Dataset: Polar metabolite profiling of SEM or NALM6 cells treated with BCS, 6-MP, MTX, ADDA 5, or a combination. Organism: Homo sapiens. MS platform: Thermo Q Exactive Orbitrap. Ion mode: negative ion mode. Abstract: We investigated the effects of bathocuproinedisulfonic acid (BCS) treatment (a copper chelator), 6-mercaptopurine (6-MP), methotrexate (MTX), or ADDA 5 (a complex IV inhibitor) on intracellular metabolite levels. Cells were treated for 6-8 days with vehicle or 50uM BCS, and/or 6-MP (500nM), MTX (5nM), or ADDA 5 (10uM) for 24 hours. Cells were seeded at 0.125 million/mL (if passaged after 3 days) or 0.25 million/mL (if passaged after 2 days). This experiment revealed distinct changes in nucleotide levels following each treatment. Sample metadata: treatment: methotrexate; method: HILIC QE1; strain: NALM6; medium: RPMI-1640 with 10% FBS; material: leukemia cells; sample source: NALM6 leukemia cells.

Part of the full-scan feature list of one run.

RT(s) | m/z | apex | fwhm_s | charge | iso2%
110 | 885.551 | 9.0e6 | 5 | 1 | 28
112 | 255.233 | 1.5e7 | 4 | 1 | -
112 | 283.265 | 1.2e7 | 4 | 1 | 2
112 | 226.018 | 6.2e7 | 3 | 1 | -
112 | 242.013 | 1.3e7 | 3 | - | -
117 | 379.007 | 4.0e8 | 5 | 1 | 8
117 | 422.997 | 2.7e8 | 8 | 1 | 8
117 | 226.018 | 2.0e8 | 4 | 1 | 4
117 | 153.997 | 1.5e8 | 8 | 1 | 4
117 | 333.014 | 6.2e7 | 5 | 1 | 15
117 | 306.986 | 4.7e7 | 5 | 1 | 8
117 | 242.013 | 4.0e7 | 6 | 1 | 4
117 | 274.003 | 3.7e7 | 4 | 1 | 3
117 | 350.976 | 2.8e7 | 8 | 1 | 7
117 | 255.233 | 2.4e7 | 6 | 1 | 1
117 | 293.176 | 2.4e7 | 6 | 1 | 1
117 | 847.000 | 2.2e7 | 6 | 1 | 23
117 | 283.265 | 1.4e7 | 5 | 1 | -
117 | 347.035 | 1.1e7 | 8 | 1 | 4
117 | 332.007 | 1.0e7 | 4 | - | -
117 | 258.008 | 9.6e6 | 4 | 1 | 4
117 | 349.009 | 8.8e6 | 4 | 1 | 6
117 | 169.992 | 7.9e6 | 11 | 1 | 5
118 | 94.981 | 9.7e6 | 22 | - | -
123 | 157.123 | 1.7e7 | 8 | 1 | -
123 | 547.964 | 1.4e7 | 7 | 1 | 39
123 | 192.049 | 1.2e7 | 11 | 1 | 6
123 | 333.092 | 8.0e6 | 6 | 1 | 4
126 | 242.177 | 1.8e7 | 9 | 1 | 1
130 | 346.051 | 6.6e7 | 3 | 1 | 4
130 | 302.061 | 5.0e7 | 3 | 1 | 4
130 | 272.063 | 1.5e7 | 3 | 1 | 12
130 | 268.073 | 1.2e7 | 3 | 1 | -
130 | 138.020 | 9.4e6 | 10 | - | -
130 | 129.092 | 8.8e6 | 6 | - | -
130 | 165.041 | 7.5e6 | 8 | - | -
133 | 515.982 | 1.5e7 | 4 | 1 | 7
133 | 334.051 | 1.5e7 | 3 | 1 | 4
133 | 396.034 | 8.6e6 | 3 | 1 | 11
134 | 135.056 | 2.9e8 | 5 | - | -
134 | 165.067 | 3.7e7 | 6 | 1 | -
134 | 237.052 | 2.1e7 | 6 | 1 | -
142 | 135.057 | 6.8e8 | 10 | 1 | -
142 | 121.041 | 8.4e7 | 10 | - | -
142 | 165.067 | 7.2e7 | 10 | 1 | -
142 | 237.052 | 6.2e7 | 3 | 1 | 1
142 | 149.036 | 4.6e7 | 10 | 1 | -
142 | 364.062 | 4.4e7 | 3 | 1 | 4
142 | 155.986 | 4.0e7 | 10 | 1 | 32
142 | 107.062 | 2.1e7 | 10 | - | -
142 | 475.111 | 1.9e7 | 4 | 1 | 5
142 | 151.051 | 1.9e7 | 10 | - | -
142 | 515.982 | 1.3e7 | 4 | 1 | 8
142 | 161.036 | 1.2e7 | 10 | - | -
142 | 518.052 | 1.0e7 | 4 | 1 | -
142 | 236.003 | 8.7e6 | 5 | 1 | 3
142 | 199.976 | 8.3e6 | 10 | - | -
147 | 237.052 | 3.0e7 | 4 | - | -
150 | 364.062 | 5.2e7 | 11 | 1 | -
159 | 381.982 | 1.8e8 | 8 | 1 | 8
159 | 182.987 | 8.0e7 | 11 | - | -
159 | 153.997 | 7.7e7 | 11 | 1 | 5
159 | 397.947 | 4.8e7 | 4 | 1 | 13
159 | 413.943 | 3.1e7 | 4 | 1 | 12
159 | 339.030 | 1.6e7 | 4 | 1 | 4
159 | 170.002 | 1.2e7 | 8 | - | -
159 | 178.992 | 1.2e7 | 5 | - | -
159 | 337.992 | 9.5e6 | 9 | 1 | 9
159 | 290.991 | 7.6e6 | 9 | - | -
165 | 366.970 | 8.2e6 | 8 | - | -
168 | 122.991 | 1.0e7 | 11 | - | -
168 | 228.951 | 9.6e6 | 5 | - | -
168 | 142.963 | 9.4e6 | 8 | - | -
168 | 123.009 | 9.0e6 | 11 | - | -
170 | 365.975 | 4.2e7 | 3 | 1 | 9
170 | 338.958 | 1.6e7 | 3 | 1 | 12
175 | 426.938 | 5.1e8 | 2 | 1 | 12
175 | 365.975 | 9.4e7 | 4 | - | -
175 | 257.982 | 8.9e7 | 4 | - | -
175 | 458.910 | 8.8e7 | 4 | 1 | 17
175 | 292.965 | 4.0e7 | 4 | 1 | 14
175 | 338.958 | 3.9e7 | 4 | 1 | 13
175 | 306.986 | 3.9e7 | 2 | 1 | 8
175 | 259.985 | 1.6e7 | 4 | - | -
175 | 396.960 | 1.5e7 | 2 | 1 | -
175 | 274.985 | 1.4e7 | 4 | - | -
175 | 378.988 | 1.2e7 | 4 | - | -
175 | 397.947 | 1.0e7 | 5 | - | -
175 | 229.959 | 9.2e6 | 3 | - | -
175 | 259.978 | 8.1e6 | 4 | - | -
175 | 367.971 | 7.7e6 | 2 | 1 | -
179 | 426.938 | 4.9e8 | 3 | 1 | 12
179 | 197.987 | 2.3e8 | 18 | 1 | 4
179 | 365.975 | 8.2e7 | 3 | 1 | 9
179 | 458.910 | 5.6e7 | 2 | 1 | 17
179 | 292.965 | 5.0e7 | 4 | 1 | 14
179 | 338.958 | 4.4e7 | 3 | 1 | 11
179 | 381.970 | 2.3e7 | 5 | 1 | 7
179 | 350.976 | 2.1e7 | 4 | 1 | 7
179 | 274.985 | 2.0e7 | 4 | 1 | -
